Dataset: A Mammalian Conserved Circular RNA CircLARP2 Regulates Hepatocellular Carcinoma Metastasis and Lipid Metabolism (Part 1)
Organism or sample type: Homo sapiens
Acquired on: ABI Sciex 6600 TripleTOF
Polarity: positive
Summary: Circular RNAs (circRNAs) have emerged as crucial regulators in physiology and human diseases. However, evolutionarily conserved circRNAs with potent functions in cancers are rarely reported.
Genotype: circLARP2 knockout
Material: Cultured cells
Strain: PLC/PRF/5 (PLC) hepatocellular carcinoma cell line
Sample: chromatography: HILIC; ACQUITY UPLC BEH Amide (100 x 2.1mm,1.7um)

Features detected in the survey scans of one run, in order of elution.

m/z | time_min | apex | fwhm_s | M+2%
351.157 | 7.27 | 2.1e3 | 4 | -
355.075 | 7.27 | 2.0e3 | 5 | -
250.091 | 7.28 | 1.1e4 | 6 | -
185.076 | 7.28 | 1.1e4 | 28 | -
248.087 | 7.28 | 9.4e3 | 4 | -
375.184 | 7.28 | 8.4e3 | 4 | -
580.020 | 7.28 | 3.9e3 | 5 | -
444.087 | 7.28 | 3.9e3 | 5 | -
336.137 | 7.28 | 3.4e3 | 7 | -
807.393 | 7.28 | 3.0e3 | 6 | -
662.050 | 7.28 | 2.5e3 | 5 | -
305.141 | 7.28 | 2.5e3 | 6 | -
529.316 | 7.28 | 2.3e3 | 5 | -
724.078 | 7.28 | 2.0e3 | 4 | -
250.093 | 7.30 | 1.0e4 | 7 | -
232.081 | 7.30 | 8.9e3 | 6 | -
285.117 | 7.30 | 8.8e3 | 9 | -
345.138 | 7.30 | 4.4e3 | 16 | -
488.278 | 7.30 | 3.3e3 | 4 | -
310.110 | 7.30 | 3.0e3 | 12 | -
399.186 | 7.30 | 2.9e3 | 3 | -
401.226 | 7.30 | 2.8e3 | 4 | -
516.313 | 7.30 | 2.7e3 | 7 | -
651.092 | 7.30 | 2.5e3 | 4 | -
330.146 | 7.30 | 2.3e3 | 8 | -
574.294 | 7.30 | 2.1e3 | 9 | -
405.196 | 7.31 | 1.1e4 | 4 | -
264.107 | 7.31 | 1.1e4 | 12 | -
244.091 | 7.31 | 9.4e3 | 4 | -
282.116 | 7.31 | 8.6e3 | 13 | -
801.434 | 7.31 | 4.0e3 | 5 | -
133.060 | 7.31 | 3.9e3 | 6 | -
359.153 | 7.31 | 3.4e3 | 7 | -
385.168 | 7.31 | 3.2e3 | 6 | -
284.080 | 7.31 | 2.8e3 | 10 | -
407.095 | 7.31 | 2.5e3 | 4 | -
294.156 | 7.31 | 2.4e3 | 12 | -
522.200 | 7.31 | 2.4e3 | 8 | -
227.066 | 7.31 | 2.3e3 | 4 | -
344.236 | 7.31 | 2.1e3 | 7 | -
357.055 | 7.32 | 8.0e3 | 5 | -
339.139 | 7.32 | 7.4e3 | 4 | -
529.057 | 7.32 | 5.5e3 | 5 | -
220.081 | 7.32 | 4.4e3 | 13 | -
245.076 | 7.32 | 4.0e3 | 6 | -
565.134 | 7.32 | 3.8e3 | 4 | -
290.099 | 7.32 | 3.6e3 | 9 | -
396.137 | 7.32 | 3.1e3 | 4 | -
293.100 | 7.32 | 2.3e3 | 6 | -
146.025 | 7.32 | 2.0e3 | 12 | -
261.035 | 7.33 | 6.6e3 | 5 | -
303.135 | 7.33 | 4.9e3 | 5 | -
249.053 | 7.34 | 1.6e4 | 34 | -
809.008 | 7.34 | 1.3e4 | 4 | -
422.032 | 7.34 | 1.1e4 | 5 | -
625.112 | 7.34 | 1.0e4 | 5 | -
97.027 | 7.34 | 8.8e3 | 6 | -
610.241 | 7.34 | 7.3e3 | 5 | -
538.148 | 7.34 | 6.0e3 | 3 | -
646.039 | 7.34 | 4.3e3 | 7 | -
811.161 | 7.34 | 3.6e3 | 3 | -
84.044 | 7.34 | 3.4e3 | 6 | -
222.096 | 7.34 | 2.5e3 | 4 | -
192.031 | 7.34 | 2.4e3 | 36 | -
572.065 | 7.34 | 2.4e3 | 4 | -
292.979 | 7.34 | 2.2e3 | 7 | -
98.059 | 7.35 | 9.3e3 | 4 | -
127.038 | 7.35 | 7.4e3 | 5 | -
1012.082 | 7.35 | 5.6e3 | 6 | -
109.027 | 7.35 | 5.4e3 | 4 | -
338.339 | 7.35 | 5.4e3 | 8 | -
150.054 | 7.35 | 4.4e3 | 3 | -
442.962 | 7.35 | 4.3e3 | 7 | -
420.160 | 7.35 | 3.3e3 | 11 | -
80.049 | 7.35 | 2.3e3 | 5 | -
257.930 | 7.36 | 7.0e3 | 5 | -
108.044 | 7.36 | 6.1e3 | 4 | -
472.200 | 7.36 | 2.6e3 | 5 | -
830.990 | 7.38 | 9.6e3 | 6 | 8
852.967 | 7.38 | 3.2e3 | 5 | -
292.112 | 7.39 | 3.6e3 | 4 | -
310.040 | 7.39 | 3.0e3 | 9 | -
262.128 | 7.39 | 2.7e3 | 16 | -
333.142 | 7.39 | 2.1e3 | 12 | -
652.048 | 7.40 | 5.2e3 | 6 | -
378.066 | 7.40 | 5.0e3 | 5 | -
425.201 | 7.40 | 3.1e3 | 5 | -
574.298 | 7.40 | 2.8e3 | 14 | -
333.137 | 7.40 | 2.7e3 | 4 | -
342.066 | 7.40 | 2.7e3 | 14 | -
452.185 | 7.40 | 2.6e3 | 5 | -
833.457 | 7.41 | 5.6e3 | 4 | -
360.058 | 7.41 | 5.0e3 | 5 | -
264.037 | 7.41 | 3.9e3 | 5 | -
965.132 | 7.41 | 3.8e3 | 4 | -
250.091 | 7.41 | 3.4e3 | 9 | -
483.572 | 7.41 | 2.8e3 | 3 | -
343.232 | 7.43 | 1.8e4 | 8 | -
511.093 | 7.43 | 8.4e3 | 5 | -
591.207 | 7.43 | 3.9e3 | 3 | -
500.911 | 7.43 | 3.0e3 | 12 | -
387.196 | 7.44 | 1.0e4 | 7 | -
641.234 | 7.44 | 4.2e3 | 4 | -
318.175 | 7.44 | 4.0e3 | 9 | -
355.153 | 7.44 | 3.6e3 | 6 | -
451.236 | 7.44 | 3.0e3 | 7 | -
840.193 | 7.44 | 2.5e3 | 3 | -
818.208 | 7.44 | 2.3e3 | 5 | -
465.227 | 7.44 | 2.3e3 | 7 | -
415.143 | 7.44 | 2.1e3 | 5 | -
370.050 | 7.45 | 6.7e3 | 7 | -
682.007 | 7.45 | 6.3e3 | 13 | -
689.333 | 7.45 | 3.0e3 | 8 | -
683.009 | 7.45 | 2.8e3 | 12 | -
547.242 | 7.45 | 2.7e3 | 6 | -
320.033 | 7.45 | 2.6e3 | 6 | -
94.988 | 7.45 | 2.1e3 | 17 | -
399.142 | 7.47 | 1.1e4 | 8 | -
175.118 | 7.47 | 1.0e4 | 8 | -
682.674 | 7.47 | 4.9e3 | 13 | -
818.378 | 7.47 | 4.6e3 | 5 | -
870.396 | 7.47 | 4.2e3 | 5 | -
358.121 | 7.47 | 2.3e3 | 6 | -
271.036 | 7.47 | 2.3e3 | 10 | -
1023.004 | 7.47 | 2.2e3 | 16 | -
191.065 | 7.48 | 9.6e3 | 5 | -
134.043 | 7.48 | 5.6e3 | 4 | -
862.732 | 7.48 | 3.5e3 | 5 | -
195.002 | 7.48 | 3.5e3 | 6 | -
345.247 | 7.48 | 3.4e3 | 6 | -
206.054 | 7.48 | 3.0e3 | 9 | -
365.134 | 7.48 | 2.4e3 | 11 | -
232.139 | 7.48 | 2.1e3 | 6 | -
1017.486 | 7.48 | 2.1e3 | 6 | -
271.101 | 7.49 | 7.6e3 | 9 | -
362.012 | 7.49 | 6.7e3 | 4 | -
637.131 | 7.49 | 6.2e3 | 4 | -
427.091 | 7.49 | 5.5e3 | 9 | -
506.097 | 7.49 | 3.5e3 | 3 | -
752.378 | 7.49 | 2.3e3 | 6 | -
659.112 | 7.49 | 2.2e3 | 3 | -
729.397 | 7.51 | 1.9e4 | 5 | -
484.114 | 7.51 | 1.5e4 | 4 | 12
274.091 | 7.51 | 8.8e3 | 5 | -
483.118 | 7.51 | 3.0e3 | 3 | -
345.244 | 7.51 | 3.0e3 | 6 | -
736.721 | 7.51 | 2.9e3 | 4 | -
517.123 | 7.52 | 1.2e4 | 3 | 14
499.113 | 7.52 | 9.2e3 | 5 | -
173.020 | 7.52 | 6.9e3 | 14 | -
426.046 | 7.52 | 4.2e3 | 14 | -
307.057 | 7.53 | 1.8e4 | 7 | -
136.061 | 7.53 | 1.2e4 | 24 | -
942.103 | 7.53 | 9.2e3 | 4 | 11
292.101 | 7.53 | 4.3e3 | 4 | -
310.044 | 7.53 | 3.8e3 | 12 | -
532.769 | 7.53 | 3.5e3 | 22 | -
611.020 | 7.53 | 3.0e3 | 10 | -
510.117 | 7.53 | 2.9e3 | 4 | -
235.070 | 7.53 | 2.4e3 | 5 | -
298.111 | 7.55 | 4.2e3 | 4 | -
830.991 | 7.55 | 3.6e3 | 6 | -
616.040 | 7.56 | 1.9e4 | 6 | 8
567.058 | 7.56 | 1.5e4 | 6 | -
809.006 | 7.56 | 1.4e4 | 4 | -
778.092 | 7.56 | 1.4e4 | 5 | 12
589.040 | 7.56 | 1.3e4 | 6 | -
290.020 | 7.56 | 1.2e4 | 7 | -
292.979 | 7.56 | 9.4e3 | 6 | -
274.970 | 7.56 | 8.2e3 | 6 | -
211.391 | 7.56 | 7.0e3 | 7 | -
97.027 | 7.56 | 6.7e3 | 7 | -
585.127 | 7.56 | 5.3e3 | 4 | -
381.115 | 7.56 | 4.2e3 | 10 | -
227.067 | 7.56 | 3.8e3 | 6 | -
458.127 | 7.56 | 3.6e3 | 5 | -
442.962 | 7.56 | 3.6e3 | 4 | -
123.979 | 7.56 | 3.5e3 | 5 | -
427.997 | 7.56 | 3.4e3 | 8 | -
1022.502 | 7.56 | 3.2e3 | 11 | -
366.138 | 7.56 | 2.9e3 | 5 | -
310.114 | 7.56 | 2.5e3 | 7 | -
605.010 | 7.56 | 2.3e3 | 7 | -
367.062 | 7.56 | 2.0e3 | 17 | -
559.102 | 7.57 | 1.9e4 | 6 | -
325.102 | 7.57 | 9.5e3 | 4 | -
270.093 | 7.57 | 7.0e3 | 6 | -
749.277 | 7.57 | 5.6e3 | 5 | -
989.124 | 7.57 | 4.7e3 | 5 | -
395.105 | 7.57 | 4.4e3 | 7 | -
661.828 | 7.57 | 3.9e3 | 4 | -
528.187 | 7.57 | 3.3e3 | 6 | -
881.770 | 7.57 | 3.1e3 | 3 | -
465.028 | 7.57 | 2.5e3 | 4 | -
249.998 | 7.57 | 2.1e3 | 7 | -
90.054 | 7.58 | 1.5e4 | 6 | -
325.099 | 7.58 | 1.0e4 | 6 | -
234.024 | 7.58 | 9.7e3 | 6 | -
469.103 | 7.58 | 8.5e3 | 5 | -
138.054 | 7.58 | 6.0e3 | 14 | -
227.123 | 7.58 | 4.9e3 | 6 | -
505.160 | 7.58 | 4.5e3 | 6 | -
387.055 | 7.58 | 3.8e3 | 5 | -
852.967 | 7.58 | 3.7e3 | 7 | -
123.976 | 7.58 | 3.6e3 | 5 | -
167.020 | 7.58 | 3.6e3 | 5 | -
122.995 | 7.58 | 3.3e3 | 6 | -
456.204 | 7.58 | 3.3e3 | 6 | -
307.092 | 7.58 | 2.9e3 | 5 | -
421.763 | 7.58 | 2.8e3 | 3 | -
445.057 | 7.59 | 1.7e4 | 6 | -
259.127 | 7.59 | 1.2e4 | 8 | -
343.109 | 7.59 | 1.0e4 | 5 | -
634.108 | 7.59 | 9.7e3 | 5 | -
638.021 | 7.59 | 7.3e3 | 6 | -
800.075 | 7.59 | 5.8e3 | 7 | -
231.986 | 7.59 | 3.8e3 | 9 | -
550.122 | 7.59 | 3.4e3 | 8 | -
213.122 | 7.59 | 2.7e3 | 7 | -
171.092 | 7.59 | 2.4e3 | 9 | -
146.028 | 7.59 | 2.2e3 | 3 | -
204.085 | 7.60 | 7.8e3 | 14 | -
136.047 | 7.60 | 6.8e3 | 7 | -
513.095 | 7.60 | 4.1e3 | 8 | -
483.044 | 7.60 | 3.6e3 | 6 | -
560.108 | 7.60 | 3.5e3 | 6 | -
301.222 | 7.60 | 2.6e3 | 4 | -
536.075 | 7.60 | 2.6e3 | 6 | -
589.276 | 7.60 | 2.2e3 | 3 | -
427.042 | 7.60 | 2.1e3 | 4 | -
683.004 | 7.60 | 2.1e3 | 10 | -
813.336 | 7.60 | 2.1e3 | 4 | -
515.196 | 7.61 | 8.4e3 | 4 | -
371.263 | 7.61 | 4.9e3 | 11 | -
148.059 | 7.61 | 3.6e3 | 6 | -
325.042 | 7.63 | 1.1e4 | 15 | -
305.095 | 7.63 | 5.9e3 | 4 | -
172.058 | 7.63 | 4.3e3 | 4 | -
327.077 | 7.63 | 3.4e3 | 4 | -
364.701 | 7.63 | 3.0e3 | 12 | -
279.686 | 7.63 | 2.7e3 | 17 | -
293.099 | 7.63 | 2.4e3 | 7 | -
823.826 | 7.63 | 2.3e3 | 4 | -
533.272 | 7.63 | 2.1e3 | 28 | -
245.113 | 7.63 | 2.1e3 | 8 | -
263.122 | 7.64 | 4.4e3 | 8 | -
223.080 | 7.64 | 3.6e3 | 6 | -
279.683 | 7.64 | 2.5e3 | 9 | -
535.078 | 7.65 | 4.1e3 | 10 | -
859.274 | 7.65 | 4.0e3 | 4 | -
144.064 | 7.65 | 2.3e3 | 12 | -
204.085 | 7.66 | 7.8e3 | 14 | -
404.094 | 7.66 | 3.7e3 | 5 | -
213.015 | 7.66 | 3.1e3 | 11 | -
347.022 | 7.66 | 3.0e3 | 12 | -
369.224 | 7.66 | 2.9e3 | 11 | -
492.239 | 7.68 | 7.9e3 | 6 | -
1137.581 | 7.68 | 6.7e3 | 5 | -
1137.717 | 7.68 | 5.8e3 | 6 | -
1134.439 | 7.68 | 5.7e3 | 6 | -
1134.288 | 7.68 | 5.6e3 | 6 | -
1131.294 | 7.68 | 4.3e3 | 6 | -
1134.721 | 7.68 | 4.1e3 | 6 | -
1134.149 | 7.68 | 4.0e3 | 6 | -
1131.153 | 7.68 | 3.7e3 | 6 | -
1131.584 | 7.68 | 3.3e3 | 6 | -
1138.013 | 7.68 | 3.3e3 | 5 | -
995.507 | 7.68 | 3.2e3 | 6 | -
990.014 | 7.68 | 3.0e3 | 6 | -
1134.007 | 7.68 | 3.0e3 | 5 | -
272.168 | 7.68 | 2.9e3 | 14 | -
313.065 | 7.68 | 2.7e3 | 4 | -
134.043 | 7.68 | 2.7e3 | 4 | -
1137.152 | 7.68 | 2.6e3 | 5 | -
756.689 | 7.68 | 2.5e3 | 5 | -
992.515 | 7.68 | 2.4e3 | 6 | -
880.123 | 7.68 | 2.4e3 | 4 | -
1140.573 | 7.68 | 2.4e3 | 4 | -
989.882 | 7.68 | 2.3e3 | 6 | -
995.638 | 7.68 | 2.3e3 | 4 | -
1131.005 | 7.68 | 2.3e3 | 6 | -
1133.866 | 7.68 | 2.1e3 | 4 | -
487.162 | 7.69 | 9.6e3 | 4 | -
1134.580 | 7.69 | 5.5e3 | 6 | -
232.170 | 7.69 | 5.5e3 | 8 | -
465.180 | 7.69 | 5.0e3 | 4 | -
1137.287 | 7.69 | 3.9e3 | 6 | -
1137.857 | 7.69 | 3.7e3 | 6 | -
992.757 | 7.69 | 3.0e3 | 6 | -
1134.867 | 7.69 | 2.7e3 | 5 | -
992.882 | 7.69 | 2.5e3 | 6 | -
990.132 | 7.69 | 2.3e3 | 6 | -
271.100 | 7.69 | 2.3e3 | 9 | -
993.003 | 7.69 | 2.3e3 | 5 | -
995.384 | 7.69 | 2.2e3 | 6 | -
771.261 | 7.70 | 6.4e3 | 5 | -
471.063 | 7.70 | 5.3e3 | 5 | -
1137.426 | 7.70 | 5.0e3 | 6 | -
1131.441 | 7.70 | 4.1e3 | 6 | -
387.197 | 7.70 | 3.7e3 | 11 | -
941.123 | 7.70 | 3.2e3 | 5 | -
526.121 | 7.70 | 2.8e3 | 5 | -
556.133 | 7.70 | 2.3e3 | 6 | -
324.044 | 7.72 | 1.7e4 | 10 | -
236.150 | 7.72 | 7.8e3 | 10 | -
301.168 | 7.72 | 5.9e3 | 14 | -
168.064 | 7.72 | 5.4e3 | 11 | -
466.010 | 7.72 | 5.0e3 | 5 | -
401.211 | 7.72 | 5.0e3 | 10 | -
588.209 | 7.72 | 5.0e3 | 4 | -
471.288 | 7.72 | 4.6e3 | 11 | -
590.086 | 7.72 | 4.2e3 | 5 | -
504.176 | 7.72 | 3.2e3 | 11 | -
340.018 | 7.72 | 2.5e3 | 11 | -
372.221 | 7.72 | 2.5e3 | 12 | -
654.092 | 7.73 | 1.1e4 | 5 | -
302.062 | 7.73 | 8.4e3 | 11 | -
246.181 | 7.73 | 6.6e3 | 14 | -
266.041 | 7.73 | 2.3e3 | 9 | -
416.211 | 7.73 | 2.1e3 | 9 | -
93.044 | 7.73 | 2.1e3 | 19 | -
304.160 | 7.74 | 1.5e4 | 9 | -
332.560 | 7.74 | 2.2e3 | 27 | -
188.174 | 7.76 | 1.0e4 | 24 | -
359.190 | 7.76 | 5.7e3 | 11 | -
491.066 | 7.76 | 3.0e3 | 5 | -
355.152 | 7.76 | 2.8e3 | 13 | -
329.191 | 7.76 | 2.2e3 | 13 | -
373.205 | 7.77 | 3.7e3 | 9 | -
981.125 | 7.77 | 2.2e3 | 3 | -
473.144 | 7.79 | 1.8e4 | 4 | -
176.036 | 7.79 | 6.0e3 | 15 | -
489.120 | 7.79 | 4.1e3 | 5 | -
625.298 | 7.79 | 3.6e3 | 4 | -
636.286 | 7.79 | 3.4e3 | 3 | -
170.092 | 7.80 | 1.7e4 | 22 | -
243.026 | 7.80 | 1.4e4 | 10 | -
145.048 | 7.80 | 8.6e3 | 7 | -
451.164 | 7.80 | 7.8e3 | 6 | -
464.231 | 7.80 | 6.7e3 | 5 | -
285.167 | 7.80 | 5.8e3 | 5 | -
387.258 | 7.80 | 3.6e3 | 8 | -
283.017 | 7.81 | 1.2e4 | 6 | -
450.016 | 7.81 | 8.4e3 | 10 | -
569.324 | 7.81 | 7.7e3 | 4 | -
536.225 | 7.81 | 4.9e3 | 5 | -
386.995 | 7.81 | 4.6e3 | 6 | -
299.084 | 7.81 | 4.5e3 | 4 | -
1015.677 | 7.81 | 3.1e3 | 6 | -
1015.534 | 7.81 | 2.8e3 | 6 | -
241.080 | 7.81 | 2.7e3 | 3 | -
1015.386 | 7.81 | 2.6e3 | 5 | -
1015.817 | 7.81 | 2.6e3 | 7 | -
1015.961 | 7.81 | 2.4e3 | 6 | -
852.924 | 7.81 | 2.1e3 | 13 | -
198.026 | 7.83 | 1.3e4 | 5 | -
276.153 | 7.83 | 1.1e4 | 7 | -
427.094 | 7.83 | 1.0e4 | 6 | -
169.060 | 7.83 | 5.7e3 | 7 | -
150.978 | 7.83 | 4.9e3 | 6 | -
400.143 | 7.83 | 3.8e3 | 28 | -
168.989 | 7.83 | 3.4e3 | 7 | -
470.573 | 7.83 | 3.3e3 | 3 | -
864.733 | 7.83 | 3.1e3 | 5 | -
460.099 | 7.83 | 2.7e3 | 10 | -
111.074 | 7.83 | 2.6e3 | 24 | -
255.040 | 7.83 | 2.6e3 | 7 | -
261.037 | 7.83 | 2.6e3 | 7 | -
542.066 | 7.83 | 2.5e3 | 23 | -
555.814 | 7.83 | 2.1e3 | 15 | -
341.216 | 7.83 | 2.1e3 | 6 | -
148.060 | 7.84 | 1.2e4 | 5 | -
290.144 | 7.84 | 1.0e4 | 8 | -
215.048 | 7.84 | 9.2e3 | 10 | -
262.136 | 7.84 | 5.7e3 | 15 | -
130.049 | 7.84 | 2.1e3 | 10 | -
233.058 | 7.85 | 1.3e4 | 9 | -
227.063 | 7.85 | 4.3e3 | 2 | -
1054.176 | 7.85 | 3.8e3 | 9 | -
285.067 | 7.85 | 3.8e3 | 3 | -
1054.383 | 7.85 | 3.3e3 | 6 | -
330.933 | 7.85 | 2.5e3 | 6 | -
752.845 | 7.85 | 2.4e3 | 8 | -
881.977 | 7.85 | 2.4e3 | 8 | -
877.984 | 7.85 | 2.1e3 | 5 | -
506.095 | 7.87 | 1.4e4 | 5 | -
840.909 | 7.87 | 9.6e3 | 4 | -
878.318 | 7.87 | 7.2e3 | 7 | -
752.012 | 7.87 | 5.4e3 | 4 | -
878.149 | 7.87 | 5.3e3 | 6 | -
753.130 | 7.87 | 5.0e3 | 4 | -
274.970 | 7.87 | 4.9e3 | 7 | -
669.795 | 7.87 | 4.7e3 | 3 | -
1053.779 | 7.87 | 4.3e3 | 8 | -
752.986 | 7.87 | 4.3e3 | 9 | -
753.272 | 7.87 | 4.2e3 | 6 | -
708.251 | 7.87 | 3.9e3 | 9 | -
753.413 | 7.87 | 3.7e3 | 5 | -
606.934 | 7.87 | 3.6e3 | 4 | -
134.044 | 7.87 | 3.4e3 | 4 | -
